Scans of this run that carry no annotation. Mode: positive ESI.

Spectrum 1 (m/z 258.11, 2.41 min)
TALL (25-100%): 230.2138, 149.0471, 62.0253, 75.0278
MEDIUM (5-25%): 57.0714, 69.0462, 73.0485, 113.8715, 89.9724, 215.1090, 150.0481, 194.1839, 198.7911, 137.0503, 119.9723

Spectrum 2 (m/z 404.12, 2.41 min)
TALL (25-100%): 149.0467, 151.0260, 361.2431, 360.2411, 150.0466
MEDIUM (5-25%): 151.0437, 152.0256, 362.2411, 167.0576, 169.0367, 153.0227
SHORT (0-5%): 168.0579

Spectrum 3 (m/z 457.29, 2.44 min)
TALL (25-100%): 75.0278, 158.9647, 160.9630
MEDIUM (5-25%): 174.9597, 93.0384, 140.9543, 368.1445, 159.9657, 369.1467, 176.9592, 153.0056, 142.9524, 324.1509
SHORT (0-5%): 72.8786, 428.0717, 98.9771, 404.8565, 427.5214, 175.9612

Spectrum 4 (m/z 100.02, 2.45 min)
TALL (25-100%): 55.0559, 83.0872, 83.0509, 81.0715
MEDIUM (5-25%): 58.0666, 59.0506, 61.9669

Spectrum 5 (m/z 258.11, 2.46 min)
TALL (25-100%): 230.2140, 149.0468, 62.0252, 75.0276
MEDIUM (5-25%): 57.0713, 167.0585, 73.0485, 215.1059

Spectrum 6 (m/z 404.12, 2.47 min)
TALL (25-100%): 149.0468, 151.0260, 361.2431, 150.0467, 360.2413
MEDIUM (5-25%): 151.0436, 167.0578, 362.2413, 152.0269, 169.0377

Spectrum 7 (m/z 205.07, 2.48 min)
TALL (25-100%): 149.0251
MEDIUM (5-25%): 57.0714, 177.0320, 121.0299, 176.1208, 181.1132

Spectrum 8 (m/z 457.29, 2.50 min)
TALL (25-100%): 75.0278, 158.9647, 174.9597
MEDIUM (5-25%): 160.9638, 140.9544, 117.0755, 368.1448, 176.9581, 159.9656, 369.1460, 93.0383, 142.9531
SHORT (0-5%): 295.7387, 324.1530, 344.9062

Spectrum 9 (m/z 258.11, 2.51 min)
TALL (25-100%): 230.2145, 149.0468, 75.0276, 62.0253
MEDIUM (5-25%): 57.0713, 69.0463, 215.1069, 71.0874, 73.0487, 138.9705
SHORT (0-5%): 94.0779, 72.8795

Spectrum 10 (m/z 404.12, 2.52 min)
TALL (25-100%): 149.0467, 361.2435, 151.0259, 150.0466, 360.2392
MEDIUM (5-25%): 151.0436, 362.2398, 152.0268, 153.0228
SHORT (0-5%): 169.0369, 167.0577

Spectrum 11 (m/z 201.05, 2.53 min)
TALL (25-100%): 175.0346, 75.0278
MEDIUM (5-25%): 56.9661, 108.0460, 88.0773, 131.0622, 126.9384
SHORT (0-5%): 82.9483, 57.0713, 113.8663, 67.0559, 102.0932

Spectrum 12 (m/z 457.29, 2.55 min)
TALL (25-100%): 75.0277, 158.9645
MEDIUM (5-25%): 174.9594, 160.9636, 140.9540, 93.0382, 368.1432, 159.9650, 80.9506
SHORT (0-5%): 176.9584, 142.9529, 117.0750

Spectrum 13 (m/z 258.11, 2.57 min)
TALL (25-100%): 230.2139, 149.0468, 75.0278, 62.0252
MEDIUM (5-25%): 69.0465, 57.0714, 167.0575, 150.0476, 71.0872, 204.0263, 113.8718, 93.0384, 194.2282, 83.0874, 111.1377

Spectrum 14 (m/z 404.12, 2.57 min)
TALL (25-100%): 149.0468, 151.0260, 361.2428, 360.2412
MEDIUM (5-25%): 150.0469, 151.0431, 362.2396, 152.0256, 167.0576, 153.0225, 169.0367, 75.0277

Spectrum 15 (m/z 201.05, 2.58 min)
TALL (25-100%): 175.0347, 75.0278, 56.9662
MEDIUM (5-25%): 108.0460, 93.0384, 88.0772, 57.0713, 95.0874, 126.9384, 148.9962, 131.0620, 67.0556

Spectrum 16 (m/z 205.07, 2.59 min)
TALL (25-100%): 149.0250
MEDIUM (5-25%): 57.0714, 121.0303, 54.0656

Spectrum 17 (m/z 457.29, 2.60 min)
TALL (25-100%): 75.0277, 158.9646
MEDIUM (5-25%): 174.9593, 160.9632, 140.9537, 368.1447, 159.9657, 93.0383, 117.0751, 370.1431
SHORT (0-5%): 176.9586, 369.1468, 324.1552, 156.9493, 175.9608

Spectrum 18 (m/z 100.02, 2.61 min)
TALL (25-100%): 55.0558, 83.0872, 83.0508, 81.0715
MEDIUM (5-25%): 59.0506, 58.0667, 71.0508, 79.0558, 62.9112

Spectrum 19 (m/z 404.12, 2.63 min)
TALL (25-100%): 149.0468, 151.0259, 360.2409, 361.2428, 150.0472
MEDIUM (5-25%): 152.0259, 362.2417, 151.0427, 167.0581, 169.0373, 153.0232

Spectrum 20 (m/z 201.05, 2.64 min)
TALL (25-100%): 75.0278, 175.0346, 56.9664
MEDIUM (5-25%): 108.0462, 88.0771, 57.0713, 93.0380, 148.9958, 130.9851, 69.0715
SHORT (0-5%): 102.0931

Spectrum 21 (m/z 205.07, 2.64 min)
TALL (25-100%): 149.0251
MEDIUM (5-25%): 57.0716, 114.9499, 81.0719, 121.0306, 84.9613, 56.9662, 152.9453

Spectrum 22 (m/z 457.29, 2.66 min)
TALL (25-100%): 75.0278, 158.9645, 174.9598, 160.9635
MEDIUM (5-25%): 140.9541, 368.1443, 93.0385, 159.9662, 176.9592, 370.1443, 324.1551, 142.9528
SHORT (0-5%): 369.1451, 156.9492, 175.9615

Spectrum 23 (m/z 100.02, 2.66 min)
TALL (25-100%): 55.0558, 83.0509, 83.0872, 81.0716
MEDIUM (5-25%): 59.0506, 72.8766, 58.0667, 60.0398

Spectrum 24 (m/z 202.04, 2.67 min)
TALL (25-100%): 75.0278, 175.0346, 56.9664
MEDIUM (5-25%): 108.0462, 93.0383, 131.0620, 148.9962, 176.0379, 57.0713
SHORT (0-5%): 133.0509, 84.9614, 76.0269

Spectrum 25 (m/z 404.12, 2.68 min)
TALL (25-100%): 149.0468, 151.0261, 361.2433, 360.2411, 150.0468
MEDIUM (5-25%): 151.0439, 167.0576, 362.2413, 152.0258, 169.0367, 153.0227
SHORT (0-5%): 168.0579, 75.0278

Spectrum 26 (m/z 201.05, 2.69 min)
TALL (25-100%): 75.0277, 175.0347, 56.9664
MEDIUM (5-25%): 93.0386, 108.0461, 88.0773, 57.0713, 102.0929, 148.9960, 130.9850
SHORT (0-5%): 55.0557

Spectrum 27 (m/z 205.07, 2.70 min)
TALL (25-100%): 149.0254
MEDIUM (5-25%): 57.0714, 75.0279, 84.9613, 192.0307
SHORT (0-5%): 65.0533

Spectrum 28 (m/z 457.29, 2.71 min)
TALL (25-100%): 75.0278, 158.9646, 174.9597
MEDIUM (5-25%): 160.9633, 368.1426, 140.9539, 159.9664, 93.0384, 176.9589, 386.1557, 226.9915, 370.1433, 369.1466, 156.9497, 175.9619, 202.9545, 117.0748
SHORT (0-5%): 324.1546, 142.9530

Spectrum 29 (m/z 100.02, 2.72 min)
TALL (25-100%): 55.0558, 83.0875, 83.0509, 81.0714
MEDIUM (5-25%): 59.0507, 79.0558, 82.0747, 58.0667

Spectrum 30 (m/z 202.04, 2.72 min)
TALL (25-100%): 75.0277, 175.0345, 56.9664
MEDIUM (5-25%): 93.0383, 131.0620, 108.0462, 148.9962, 130.9856, 57.0714, 84.9613

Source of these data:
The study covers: Bacteria, Fungi
Instrument: Q Exactive Plus
This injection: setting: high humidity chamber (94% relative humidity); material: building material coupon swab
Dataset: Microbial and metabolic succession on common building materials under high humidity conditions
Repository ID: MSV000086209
